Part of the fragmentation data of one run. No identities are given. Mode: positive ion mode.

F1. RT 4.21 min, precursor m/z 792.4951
(89.0601,17.0%)|(122.0679,8.1%)|(133.0847,25.0%)|(174.1418,9.1%)|(177.1108,24.8%)|(186.1439,8.7%)|(229.1440,73.2%)|(230.1426,13.4%)|(273.1681,28.7%)|(274.1739,7.9%)|(305.2167,10.4%)|(317.1970,13.4%)|(693.3305,9.6%)|(703.7180,9.1%)|(713.4698,8.5%)|(789.3854,10.0%)|(790.0043,8.7%)|(792.4933,100.0%)

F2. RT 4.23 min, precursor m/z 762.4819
(89.0590,13.1%)|(133.0840,5.5%)|(155.0992,4.7%)|(177.1120,5.9%)|(199.1337,100.0%)|(200.1366,10.8%)|(229.1387,4.1%)|(251.0154,4.1%)|(285.1653,4.1%)|(461.2260,3.8%)|(525.3007,3.9%)|(533.3053,3.9%)|(548.2457,4.9%)|(727.4496,10.5%)|(755.9673,4.4%)|(758.4365,4.1%)|(760.4906,4.1%)|(762.4832,55.1%)

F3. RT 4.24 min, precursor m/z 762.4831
(89.0598,4.9%)|(133.0869,14.4%)|(177.1131,10.4%)|(199.1330,100.0%)|(200.1395,14.9%)|(201.1447,5.0%)|(300.6820,3.5%)|(321.2411,4.0%)|(339.7237,4.3%)|(351.0435,3.4%)|(464.2500,3.4%)|(650.7112,3.4%)|(655.0707,3.9%)|(727.4474,6.1%)|(741.4207,4.0%)|(760.4639,5.5%)|(760.7172,3.4%)|(762.4944,33.1%)

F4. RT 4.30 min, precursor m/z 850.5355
(91.0532,11.2%)|(95.0489,9.9%)|(115.0890,10.7%)|(131.0842,10.9%)|(133.0871,10.9%)|(169.0880,11.7%)|(177.1064,9.9%)|(199.1339,100.0%)|(200.1389,18.4%)|(264.0276,9.9%)|(295.1496,11.2%)|(440.5262,15.9%)|(703.4387,10.9%)|(745.4222,16.7%)|(752.4739,10.2%)|(806.0950,9.9%)|(844.7864,9.5%)|(850.5372,90.5%)

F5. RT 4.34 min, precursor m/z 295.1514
(81.0699,6.6%)|(96.0879,5.6%)|(101.0614,8.3%)|(113.0922,7.1%)|(119.0860,10.2%)|(154.1322,6.1%)|(158.9937,7.8%)|(166.0331,5.9%)|(170.1255,7.6%)|(216.1252,5.1%)|(216.2706,4.4%)|(231.1787,5.1%)|(232.9633,6.8%)|(267.9245,7.8%)|(277.2087,7.3%)|(278.2175,6.1%)|(293.2730,5.4%)|(295.1541,100.0%)

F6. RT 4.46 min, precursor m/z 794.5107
(89.0576,7.6%)|(133.0835,18.4%)|(143.1064,100.0%)|(144.1180,7.4%)|(174.1343,6.3%)|(187.1346,12.0%)|(188.1058,6.3%)|(197.1309,6.3%)|(243.0970,7.4%)|(329.1970,6.3%)|(361.2204,7.4%)|(435.9555,9.4%)|(465.9904,8.6%)|(662.4575,6.2%)|(775.4500,8.1%)|(777.4780,8.6%)|(791.3253,6.2%)|(794.5020,40.3%)

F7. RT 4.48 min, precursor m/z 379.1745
(99.0798,5.7%)|(121.1024,7.5%)|(145.1031,4.6%)|(169.1213,21.8%)|(181.1549,7.8%)|(190.1101,5.7%)|(198.0762,4.8%)|(213.2153,4.9%)|(241.1705,7.5%)|(242.1539,12.0%)|(246.9206,4.6%)|(296.1748,4.8%)|(305.1121,4.9%)|(321.1799,4.9%)|(360.3898,4.9%)|(361.2483,5.4%)|(377.1606,6.6%)|(379.1783,100.0%)

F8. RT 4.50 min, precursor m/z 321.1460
(97.0606,7.7%)|(107.0809,7.7%)|(109.1044,10.9%)|(111.1143,6.2%)|(127.0722,6.2%)|(143.0842,5.6%)|(154.9398,6.5%)|(179.0369,7.1%)|(189.0451,5.9%)|(204.0966,5.3%)|(209.0957,7.7%)|(240.2342,6.5%)|(241.1761,7.1%)|(249.1111,8.3%)|(301.2177,7.1%)|(303.2044,17.2%)|(313.1372,6.2%)|(321.1497,100.0%)

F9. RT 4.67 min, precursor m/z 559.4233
(117.0926,97.3%)|(131.0721,15.4%)|(137.1348,14.7%)|(175.1358,72.1%)|(176.1416,26.7%)|(195.1021,18.0%)|(199.1272,16.5%)|(220.1263,15.4%)|(232.1275,25.2%)|(291.2153,32.7%)|(471.1938,17.3%)|(499.8290,15.0%)|(506.2878,16.2%)|(541.3930,100.0%)|(542.3920,33.1%)|(542.4223,39.5%)|(557.2986,17.3%)|(559.4283,41.0%)

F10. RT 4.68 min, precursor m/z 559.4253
(117.0922,100.0%)|(118.0945,24.5%)|(133.0853,9.8%)|(135.1187,12.2%)|(144.0751,10.5%)|(175.1330,65.0%)|(197.1490,10.8%)|(208.8039,12.2%)|(218.0992,9.8%)|(233.1638,24.7%)|(291.2234,28.6%)|(349.2643,11.7%)|(354.1413,11.0%)|(367.3157,10.0%)|(388.0281,9.5%)|(541.4001,90.0%)|(542.3919,14.4%)|(559.4285,41.1%)

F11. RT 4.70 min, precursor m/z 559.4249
(89.0608,19.2%)|(99.0794,9.6%)|(117.0907,68.3%)|(118.0942,12.3%)|(133.0885,11.0%)|(169.1230,24.9%)|(175.1345,55.7%)|(233.1766,31.1%)|(251.1850,8.9%)|(291.2118,29.4%)|(349.2626,12.1%)|(400.2067,9.4%)|(424.5165,9.6%)|(426.3289,8.9%)|(541.3961,100.0%)|(542.4073,21.2%)|(557.3022,78.5%)|(559.4307,29.4%)

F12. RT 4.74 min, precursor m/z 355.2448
(87.0451,5.2%)|(101.0614,6.0%)|(144.0945,5.2%)|(145.1201,4.7%)|(147.0804,4.2%)|(162.1033,4.7%)|(169.0993,3.3%)|(171.1343,4.2%)|(222.1583,4.5%)|(234.1662,4.0%)|(255.2148,4.8%)|(263.1873,4.3%)|(284.7962,5.8%)|(295.1446,3.8%)|(313.1279,3.7%)|(317.7356,4.0%)|(353.1954,5.2%)|(355.2484,100.0%)

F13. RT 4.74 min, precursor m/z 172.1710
(88.0781,29.5%)|(112.0783,12.5%)|(127.1117,10.4%)|(150.0131,8.3%)|(154.9341,9.7%)|(172.1697,100.0%)

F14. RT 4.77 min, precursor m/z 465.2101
(133.1019,7.2%)|(145.1015,11.8%)|(147.1134,11.7%)|(185.1403,7.1%)|(203.1448,9.5%)|(205.1466,6.2%)|(241.1872,6.2%)|(266.1843,6.5%)|(285.1547,9.4%)|(345.1678,8.8%)|(371.1264,6.5%)|(405.1882,12.0%)|(407.1992,10.8%)|(417.1627,6.2%)|(430.2903,6.5%)|(431.2524,7.8%)|(443.1206,6.8%)|(465.2125,100.0%)

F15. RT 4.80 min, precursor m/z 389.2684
(99.0954,11.3%)|(109.0670,11.6%)|(117.0684,10.1%)|(119.0842,10.1%)|(123.0872,9.8%)|(131.0847,11.0%)|(135.1185,10.4%)|(151.1132,23.4%)|(167.0873,10.4%)|(167.1110,10.1%)|(181.1225,19.3%)|(241.1845,12.5%)|(251.1638,11.0%)|(291.1582,10.1%)|(313.1665,14.8%)|(341.2430,11.0%)|(371.2585,16.0%)|(389.2728,100.0%)

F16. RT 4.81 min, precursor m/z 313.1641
(95.0878,13.9%)|(119.0900,6.2%)|(122.0428,7.0%)|(133.0980,5.7%)|(137.0977,6.1%)|(143.1059,5.7%)|(161.0021,8.2%)|(171.1254,6.6%)|(176.0605,6.4%)|(205.0556,8.4%)|(209.1168,9.4%)|(223.0370,5.3%)|(240.0717,6.8%)|(246.0484,5.5%)|(252.9598,5.7%)|(255.1640,8.0%)|(311.1771,11.5%)|(313.1613,100.0%)

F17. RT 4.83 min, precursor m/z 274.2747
(83.0884,4.6%)|(106.0769,4.0%)|(113.0892,3.6%)|(133.0958,5.8%)|(135.0421,4.1%)|(175.1110,12.4%)|(176.9673,5.1%)|(202.9534,7.3%)|(209.8757,5.6%)|(213.2216,3.5%)|(223.1180,4.6%)|(224.1277,5.9%)|(235.1303,3.5%)|(237.1858,5.4%)|(241.0813,4.0%)|(258.8636,6.4%)|(261.1444,7.1%)|(274.2757,100.0%)

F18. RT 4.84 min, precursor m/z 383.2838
(171.1382,100.0%)|(172.1422,11.3%)|(365.2544,10.7%)|(366.2532,3.1%)

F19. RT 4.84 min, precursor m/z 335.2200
(118.0879,2.9%)|(127.1130,3.1%)|(135.1154,3.3%)|(158.0974,2.7%)|(159.0315,3.0%)|(162.0997,3.1%)|(171.1396,89.8%)|(172.1394,3.9%)|(185.0781,3.0%)|(227.2045,3.2%)|(277.1474,4.0%)|(279.2246,2.5%)|(284.7196,3.8%)|(287.1188,3.0%)|(316.2364,3.6%)|(317.2018,4.7%)|(333.1685,3.0%)|(335.2183,100.0%)

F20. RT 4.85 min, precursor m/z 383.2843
(171.1384,100.0%)|(172.1419,11.9%)|(365.2538,11.1%)|(366.2550,3.6%)

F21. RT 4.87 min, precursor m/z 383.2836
(171.1382,100.0%)|(172.1421,13.6%)|(365.2533,12.4%)

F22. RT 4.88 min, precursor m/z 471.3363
(89.0601,2.1%)|(133.0861,2.7%)|(171.1384,100.0%)|(172.1421,11.7%)|(453.3064,14.3%)|(454.3120,4.4%)|(469.2080,3.4%)|(471.3367,3.1%)

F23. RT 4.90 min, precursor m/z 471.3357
(89.0599,2.6%)|(133.0858,3.5%)|(171.1383,100.0%)|(172.1417,10.1%)|(453.3055,16.1%)|(454.3098,4.0%)|(471.3360,3.5%)

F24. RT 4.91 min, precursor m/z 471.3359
(89.0596,2.5%)|(133.0853,2.1%)|(171.1383,100.0%)|(172.1420,10.2%)|(453.3061,16.8%)|(454.3087,4.2%)|(471.3380,3.0%)

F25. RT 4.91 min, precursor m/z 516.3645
(89.0596,4.3%)|(133.0861,4.8%)|(171.1383,100.0%)|(172.1421,10.6%)|(497.3337,18.8%)|(498.3349,4.6%)|(514.3583,23.7%)

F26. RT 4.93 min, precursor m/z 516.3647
(89.0596,4.1%)|(133.0860,4.6%)|(171.1382,100.0%)|(172.1418,9.8%)|(177.1120,2.5%)|(497.3321,17.1%)|(498.3347,4.1%)|(514.3581,22.5%)

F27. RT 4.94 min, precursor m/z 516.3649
(89.0599,4.0%)|(133.0859,4.0%)|(171.1383,100.0%)|(172.1421,10.3%)|(497.3314,18.2%)|(498.3364,3.9%)|(514.3583,21.7%)

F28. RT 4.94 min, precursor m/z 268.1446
(106.0322,9.3%)|(129.0685,9.6%)|(131.0561,10.9%)|(138.9715,11.2%)|(154.0778,9.9%)|(171.1360,33.3%)|(172.1437,10.3%)|(173.1342,9.6%)|(177.0288,9.9%)|(183.0764,18.9%)|(189.0484,14.4%)|(196.0793,9.9%)|(205.0897,22.1%)|(207.0589,11.9%)|(212.1476,11.2%)|(222.0754,9.9%)|(251.0778,29.5%)|(268.1434,100.0%)

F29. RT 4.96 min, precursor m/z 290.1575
(133.1061,13.6%)|(152.0611,24.0%)|(155.9789,12.0%)|(163.0327,25.0%)|(171.1374,62.0%)|(174.0736,25.0%)|(183.0768,27.0%)|(196.0855,20.5%)|(205.0967,19.5%)|(207.0471,19.5%)|(218.0995,15.9%)|(227.1031,16.2%)|(233.0679,13.6%)|(242.2478,27.9%)|(251.0831,29.5%)|(259.0910,17.2%)|(277.0940,21.8%)|(290.1562,100.0%)

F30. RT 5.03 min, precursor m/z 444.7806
(89.0609,25.4%)|(127.1126,11.2%)|(133.0870,16.0%)|(135.0893,3.0%)|(171.1370,100.0%)|(172.1437,9.7%)|(173.9554,3.0%)|(177.1113,6.4%)|(188.1118,4.0%)|(265.1823,3.2%)|(373.4443,3.2%)|(427.2864,3.5%)|(429.1243,7.6%)|(433.8000,3.9%)|(436.2647,4.7%)|(442.6703,3.1%)|(443.2170,4.4%)|(443.2698,3.3%)

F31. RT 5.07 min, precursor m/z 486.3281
(89.0609,20.8%)|(133.0856,22.9%)|(146.1014,15.9%)|(171.1084,13.6%)|(171.1389,100.0%)|(172.1421,14.9%)|(173.0736,16.7%)|(177.1181,11.8%)|(221.1334,14.1%)|(225.0063,18.5%)|(231.1746,13.1%)|(291.2528,14.4%)|(342.1188,11.8%)|(411.2349,14.6%)|(438.9440,11.8%)|(455.2335,12.9%)|(483.2565,16.2%)|(484.2842,16.2%)

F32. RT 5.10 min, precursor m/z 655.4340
(98.9850,23.0%)|(133.0853,9.3%)|(147.1173,15.0%)|(197.1323,11.0%)|(243.1366,8.5%)|(307.2397,15.6%)|(325.2480,39.7%)|(326.2573,16.1%)|(343.1347,19.6%)|(353.2509,20.4%)|(354.2582,12.0%)|(355.2570,13.1%)|(357.1407,8.0%)|(371.2572,100.0%)|(372.2602,30.0%)|(389.2722,67.6%)|(390.2743,13.1%)|(652.3872,13.4%)

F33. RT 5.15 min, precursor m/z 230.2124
(85.1015,8.0%)|(91.0569,6.5%)|(119.0877,8.6%)|(131.0489,9.4%)|(201.0204,6.5%)|(202.2190,21.5%)|(203.2161,5.0%)|(210.8762,9.4%)|(211.1358,10.0%)|(211.1936,7.1%)|(212.2061,13.0%)|(230.2092,100.0%)

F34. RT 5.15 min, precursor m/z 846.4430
(119.0858,88.4%)|(133.0730,4.0%)|(135.0795,41.1%)|(136.0826,4.6%)|(215.1275,6.8%)|(281.1373,16.5%)|(295.1158,4.2%)|(415.1541,5.8%)|(415.2112,100.0%)|(416.2177,32.1%)|(417.2236,8.6%)|(432.2378,34.7%)|(433.2430,4.0%)|(434.2336,5.9%)|(437.1952,16.2%)|(733.0855,4.9%)|(842.3512,4.3%)|(843.3717,4.7%)

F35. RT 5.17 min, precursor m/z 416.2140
(83.0495,2.8%)|(107.0853,3.7%)|(119.0856,100.0%)|(120.0876,11.0%)|(129.0549,2.7%)|(135.0813,15.0%)|(147.0632,2.3%)|(221.1540,2.3%)|(281.1367,3.6%)|(341.1923,2.4%)|(391.1438,3.3%)|(416.2169,3.7%)

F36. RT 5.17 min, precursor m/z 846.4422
(119.0861,51.4%)|(120.0847,4.7%)|(129.0538,6.9%)|(133.0855,10.1%)|(135.0799,21.4%)|(169.1004,3.6%)|(195.1187,3.5%)|(281.1366,14.9%)|(415.2132,100.0%)|(416.2178,25.5%)|(432.2385,33.8%)|(433.2392,15.0%)|(437.1895,8.9%)|(466.2185,3.9%)|(681.4156,3.5%)|(725.3497,3.6%)|(762.1310,3.8%)|(844.3765,5.1%)

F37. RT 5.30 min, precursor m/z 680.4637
(89.0571,8.2%)|(202.1675,5.0%)|(299.2062,4.8%)|(321.2422,5.5%)|(335.1666,12.2%)|(339.2650,12.1%)|(353.0551,8.1%)|(364.8033,5.0%)|(503.3237,5.4%)|(513.3530,5.1%)|(578.6513,8.1%)|(590.9583,5.2%)|(597.9978,5.1%)|(603.4113,6.3%)|(677.3977,10.6%)|(677.4420,5.6%)|(678.4158,12.8%)|(680.4651,100.0%)

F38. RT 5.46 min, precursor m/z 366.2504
(85.0965,5.1%)|(109.1050,7.1%)|(117.0525,8.2%)|(121.0623,5.6%)|(169.1016,4.8%)|(171.1380,100.0%)|(172.1416,6.1%)|(189.1783,4.4%)|(225.1516,4.1%)|(259.0021,7.3%)|(261.1154,7.4%)|(289.2058,4.0%)|(327.2032,8.7%)|(341.2396,4.0%)|(343.2000,4.1%)|(345.2068,8.7%)|(347.1493,3.6%)|(349.2153,4.1%)

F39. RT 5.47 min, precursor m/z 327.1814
(81.0664,5.3%)|(85.1088,7.5%)|(93.0712,5.3%)|(111.0846,7.5%)|(121.1021,4.8%)|(131.0868,21.7%)|(137.0611,5.5%)|(149.1304,6.8%)|(156.0839,4.8%)|(173.0560,4.8%)|(177.0061,5.1%)|(199.0448,5.3%)|(282.2849,7.3%)|(290.1519,5.5%)|(315.1167,6.1%)|(325.1654,8.0%)|(325.2701,5.0%)|(327.1809,100.0%)

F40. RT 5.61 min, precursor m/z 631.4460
(89.0594,4.6%)|(133.0863,5.5%)|(177.1121,2.7%)|(199.1697,100.0%)|(200.1734,12.1%)|(613.4142,18.1%)|(614.4194,5.9%)|(631.4455,24.0%)

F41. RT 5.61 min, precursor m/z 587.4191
(89.0594,5.1%)|(133.0861,4.9%)|(177.1123,2.4%)|(199.1699,100.0%)|(200.1733,11.6%)|(569.3894,12.7%)|(570.3934,4.3%)|(587.4194,11.7%)

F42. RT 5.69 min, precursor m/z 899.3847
(87.0452,12.1%)|(128.0606,15.0%)|(133.0843,14.7%)|(193.0931,15.3%)|(206.1099,12.7%)|(219.1240,16.9%)|(271.2096,14.4%)|(277.2012,15.5%)|(671.3650,12.1%)|(779.3395,15.3%)|(780.3428,11.9%)|(838.4012,16.1%)|(839.3691,40.7%)|(840.3817,19.2%)|(895.6006,13.3%)|(896.4894,13.3%)|(897.4160,61.0%)|(899.3938,100.0%)

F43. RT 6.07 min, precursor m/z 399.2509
(83.0869,13.1%)|(98.9817,18.8%)|(101.0975,17.1%)|(103.1330,14.4%)|(130.0819,17.8%)|(134.1044,12.4%)|(161.1335,15.8%)|(199.0720,100.0%)|(249.1263,19.5%)|(249.7550,20.1%)|(261.0054,11.4%)|(299.1678,53.0%)|(300.1717,19.5%)|(323.2771,14.8%)|(340.1691,13.4%)|(393.7292,13.1%)|(397.2676,14.8%)|(399.2530,58.1%)

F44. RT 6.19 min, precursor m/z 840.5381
(89.0592,3.1%)|(133.0868,2.5%)|(227.2020,10.4%)|(228.2030,6.6%)|(229.2070,2.6%)|(639.3583,2.3%)|(836.5843,6.8%)|(837.5038,4.8%)|(837.5858,3.8%)|(838.0016,3.5%)|(838.5073,2.6%)|(839.0128,1.3%)|(840.5380,100.0%)

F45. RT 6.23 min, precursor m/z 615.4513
(89.0597,4.5%)|(133.0859,4.6%)|(227.2013,100.0%)|(228.2044,15.2%)|(597.4220,10.7%)|(598.4239,3.7%)|(615.4510,12.2%)

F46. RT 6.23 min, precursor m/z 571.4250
(89.0595,3.5%)|(133.0861,4.8%)|(177.1123,2.3%)|(227.2014,100.0%)|(228.2046,15.4%)|(553.3961,12.6%)|(554.3992,3.6%)|(571.4256,8.0%)

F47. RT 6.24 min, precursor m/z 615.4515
(89.0596,4.1%)|(133.0860,5.5%)|(177.1119,2.6%)|(227.2012,100.0%)|(228.2043,14.5%)|(597.4205,16.6%)|(598.4240,5.6%)|(615.4507,18.0%)

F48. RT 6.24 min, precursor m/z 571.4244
(89.0598,3.7%)|(133.0860,3.7%)|(227.2013,100.0%)|(228.2050,15.1%)|(553.3952,13.8%)|(554.3994,4.4%)|(571.4250,8.4%)

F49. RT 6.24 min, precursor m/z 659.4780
(89.0597,4.9%)|(133.0862,5.5%)|(177.1128,2.5%)|(227.2012,100.0%)|(228.2046,13.8%)|(641.4474,10.7%)|(642.4515,3.9%)|(659.4779,17.4%)

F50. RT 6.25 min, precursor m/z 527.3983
(89.0597,3.0%)|(133.0867,3.2%)|(227.2012,100.0%)|(228.2046,14.1%)|(229.2064,2.1%)|(509.3690,14.5%)|(510.3727,4.3%)|(527.3991,4.6%)

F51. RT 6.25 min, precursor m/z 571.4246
(89.0597,3.4%)|(133.0862,4.1%)|(177.1126,2.5%)|(227.2013,100.0%)|(228.2045,15.4%)|(553.3951,19.2%)|(554.3987,5.9%)|(571.4243,12.0%)

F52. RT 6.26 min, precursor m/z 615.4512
(89.0597,4.4%)|(133.0861,5.0%)|(227.2012,100.0%)|(228.2046,14.7%)|(597.4208,11.9%)|(598.4246,3.9%)|(615.4514,12.8%)

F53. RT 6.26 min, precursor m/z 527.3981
(89.0594,2.5%)|(133.0863,3.7%)|(227.2012,100.0%)|(228.2045,14.3%)|(509.3692,12.7%)|(510.3730,4.2%)|(527.3983,4.8%)

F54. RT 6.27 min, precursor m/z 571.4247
(89.0595,3.4%)|(133.0860,4.2%)|(177.1122,2.3%)|(227.2012,100.0%)|(228.2047,15.1%)|(553.3953,18.8%)|(554.3985,5.9%)|(571.4249,12.0%)

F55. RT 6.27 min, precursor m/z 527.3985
(89.0596,2.5%)|(133.0859,2.9%)|(227.2012,100.0%)|(228.2045,14.6%)|(509.3687,16.4%)|(510.3723,5.0%)|(527.3987,5.9%)

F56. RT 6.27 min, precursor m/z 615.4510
(89.0598,4.3%)|(133.0863,5.5%)|(227.2013,100.0%)|(228.2045,14.8%)|(597.4211,11.0%)|(598.4235,3.9%)|(615.4511,12.0%)

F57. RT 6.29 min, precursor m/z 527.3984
(89.0597,2.5%)|(133.0860,3.4%)|(227.2012,100.0%)|(228.2043,14.5%)|(509.3683,14.6%)|(510.3718,4.6%)|(527.3975,4.7%)

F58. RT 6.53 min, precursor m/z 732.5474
(87.0418,30.9%)|(89.0584,68.7%)|(95.0843,26.7%)|(133.0869,100.0%)|(155.0982,23.3%)|(157.1031,39.4%)|(161.1321,20.8%)|(227.2059,26.7%)|(247.2124,20.8%)|(303.2273,51.7%)|(415.2795,30.1%)|(429.2900,21.6%)|(557.3002,23.7%)|(633.4647,28.0%)|(677.3469,32.2%)|(729.4265,27.5%)|(730.4899,47.9%)|(732.5516,98.3%)

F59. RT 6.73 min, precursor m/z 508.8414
(89.0589,10.8%)|(133.0850,10.1%)|(161.1299,2.7%)|(171.1389,2.4%)|(177.1113,6.1%)|(188.1083,5.6%)|(190.1192,2.2%)|(195.1257,2.3%)|(211.2113,2.2%)|(255.2319,100.0%)|(256.2346,19.6%)|(447.2762,3.0%)|(481.2617,2.5%)|(493.3177,2.2%)|(497.8550,2.7%)|(500.8339,5.2%)|(507.2887,6.4%)|(508.8373,3.3%)

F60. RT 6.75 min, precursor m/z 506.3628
(83.0855,3.6%)|(85.1003,4.9%)|(89.0620,7.7%)|(131.0693,2.4%)|(133.0853,13.1%)|(144.0764,2.9%)|(177.1107,3.9%)|(188.1026,2.7%)|(210.1132,3.3%)|(211.2107,2.9%)|(243.1456,2.4%)|(255.2326,100.0%)|(256.2350,20.3%)|(257.2421,2.5%)|(265.1602,2.2%)|(471.2949,2.9%)|(497.8543,2.8%)|(500.3221,4.2%)

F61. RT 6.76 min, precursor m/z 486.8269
(81.0692,2.2%)|(89.0593,15.7%)|(95.0843,3.7%)|(107.0724,2.6%)|(133.0858,11.9%)|(177.1117,5.7%)|(188.1045,2.6%)|(211.2055,7.5%)|(221.1444,2.5%)|(233.2293,2.7%)|(255.2324,100.0%)|(256.2352,19.2%)|(478.3064,2.2%)|(485.3122,7.4%)|(486.8326,3.5%)

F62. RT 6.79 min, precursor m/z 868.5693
(133.0863,1.7%)|(255.2333,11.4%)|(256.2360,8.3%)|(257.2373,2.3%)|(639.3571,2.1%)|(864.6179,6.9%)|(865.6216,4.1%)|(868.5688,100.0%)

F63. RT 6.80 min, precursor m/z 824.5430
(255.2336,8.4%)|(256.2370,8.2%)|(257.2391,3.1%)|(595.3310,2.3%)|(820.5876,5.6%)|(821.5947,2.9%)|(824.5445,100.0%)

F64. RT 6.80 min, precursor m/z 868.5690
(89.0603,2.2%)|(255.2331,10.9%)|(256.2349,7.6%)|(257.2395,4.2%)|(639.3574,1.6%)|(864.6144,6.6%)|(865.6129,2.3%)|(866.6353,1.3%)|(868.5699,100.0%)

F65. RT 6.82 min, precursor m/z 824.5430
(255.2321,8.0%)|(256.2361,8.5%)|(257.2374,2.5%)|(595.3325,2.5%)|(820.5924,4.9%)|(821.5967,3.3%)|(824.5432,100.0%)

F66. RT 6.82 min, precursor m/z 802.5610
(89.0597,4.4%)|(133.0855,7.6%)|(177.1129,4.7%)|(255.2324,100.0%)|(256.2361,16.5%)|(257.2380,2.8%)|(387.3099,2.1%)|(802.5626,6.9%)

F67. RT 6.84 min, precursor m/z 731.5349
(89.0595,4.9%)|(133.0863,6.0%)|(177.1127,2.1%)|(255.2325,100.0%)|(256.2357,17.2%)|(713.5048,9.8%)|(714.5079,3.5%)|(731.5351,29.1%)

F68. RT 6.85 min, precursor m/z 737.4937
(735.4872,100.0%)|(737.4930,10.5%)

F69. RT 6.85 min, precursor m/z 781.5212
(779.5138,100.0%)|(781.5212,10.7%)

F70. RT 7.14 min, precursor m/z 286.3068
(124.0834,100.0%)|(131.0874,60.9%)|(202.0963,58.7%)|(227.2026,50.0%)|(239.2042,39.1%)|(244.9443,56.5%)|(274.0684,34.8%)|(284.7821,73.9%)

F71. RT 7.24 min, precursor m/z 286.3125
(85.1085,12.7%)|(109.1000,5.8%)|(159.0811,7.5%)|(214.9198,7.8%)|(284.2986,11.5%)|(284.3295,6.1%)|(286.3120,100.0%)

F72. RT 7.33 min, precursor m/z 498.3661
(83.0843,2.6%)|(89.0601,5.8%)|(95.0847,4.7%)|(133.0857,10.3%)|(177.1109,2.8%)|(188.1034,3.4%)|(210.1151,2.0%)|(239.2375,5.4%)|(243.1550,2.6%)|(265.1637,2.7%)|(283.2208,2.2%)|(283.2634,100.0%)|(284.2654,16.6%)|(421.2437,2.7%)|(492.2899,2.2%)|(492.3258,4.2%)|(495.3233,3.0%)

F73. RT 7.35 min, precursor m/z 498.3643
(85.0998,3.3%)|(89.0589,6.5%)|(95.0856,4.0%)|(109.1014,2.6%)|(133.0872,12.2%)|(177.1168,2.6%)|(188.1066,2.8%)|(239.2345,6.2%)|(283.2640,100.0%)|(284.2648,18.0%)|(479.3918,2.9%)|(492.3231,3.8%)|(492.8300,2.1%)|(495.3365,2.5%)|(496.3288,2.6%)

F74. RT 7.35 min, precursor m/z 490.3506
(85.1037,3.3%)|(89.0582,6.0%)|(95.0852,3.2%)|(109.1019,4.7%)|(133.0854,18.1%)|(171.1372,6.4%)|(177.1119,6.3%)|(178.1179,3.6%)|(199.1295,2.7%)|(221.1106,2.4%)|(221.1420,4.6%)|(239.2414,7.4%)|(283.2639,100.0%)|(284.2667,20.3%)|(333.1813,2.8%)|(353.2252,2.4%)|(373.7140,2.9%)|(488.2906,5.0%)

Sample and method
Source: Homo sapiens
Acquired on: maXis impact HD
Study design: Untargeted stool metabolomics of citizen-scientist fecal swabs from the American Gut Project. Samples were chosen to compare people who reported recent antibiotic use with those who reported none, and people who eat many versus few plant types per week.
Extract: 90% ethanol-water
Method: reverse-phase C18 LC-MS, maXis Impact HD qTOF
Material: stool (fecal swab)
Data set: American Gut Phase 1 - Metabolomics
Keywords: human, stool, fecal, metabolome
MassIVE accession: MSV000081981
